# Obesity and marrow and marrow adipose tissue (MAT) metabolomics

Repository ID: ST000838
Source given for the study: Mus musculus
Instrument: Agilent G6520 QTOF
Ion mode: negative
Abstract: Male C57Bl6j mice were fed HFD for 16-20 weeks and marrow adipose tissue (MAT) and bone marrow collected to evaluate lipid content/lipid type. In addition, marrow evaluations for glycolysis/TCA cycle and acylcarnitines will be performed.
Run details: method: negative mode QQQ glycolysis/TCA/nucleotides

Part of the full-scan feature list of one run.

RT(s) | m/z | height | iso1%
983 | 546.321 | 3.5e2 | -
984 | 238.980 | 8.9e2 | -
984 | 172.842 | 4.7e2 | -
984 | 358.158 | 4.5e2 | -
984 | 506.294 | 3.6e2 | -
985 | 368.884 | 4.1e2 | -
985 | 241.219 | 3.9e2 | -
986 | 529.288 | 8.4e2 | -
986 | 447.263 | 6.0e2 | -
986 | 729.359 | 4.9e2 | -
987 | 329.093 | 6.3e2 | -
987 | 475.295 | 4.9e2 | -
987 | 474.845 | 4.3e2 | -
987 | 430.833 | 4.1e2 | -
987 | 155.947 | 4.0e2 | -
987 | 532.310 | 3.8e2 | -
988 | 341.032 | 4.8e2 | -
989 | 214.912 | 5.0e2 | -
989 | 420.223 | 3.3e2 | -
990 | 176.046 | 8.2e2 | -
990 | 259.923 | 4.2e2 | -
990 | 639.313 | 3.6e2 | -
990 | 638.323 | 2.8e2 | -
991 | 130.992 | 8.6e2 | -
991 | 546.308 | 4.4e2 | -
991 | 528.298 | 3.6e2 | -
992 | 421.221 | 5.7e2 | -
992 | 440.874 | 4.5e2 | -
992 | 347.878 | 4.5e2 | -
993 | 350.868 | 4.6e2 | -
993 | 499.275 | 4.2e2 | -
993 | 155.866 | 3.5e2 | -
993 | 136.933 | 3.3e2 | -
994 | 250.979 | 6.4e2 | -
994 | 397.869 | 4.5e2 | -
995 | 257.928 | 8.9e2 | -
995 | 486.258 | 7.0e2 | -
995 | 491.272 | 6.9e2 | -
995 | 471.257 | 5.6e2 | -
995 | 275.117 | 4.9e2 | -
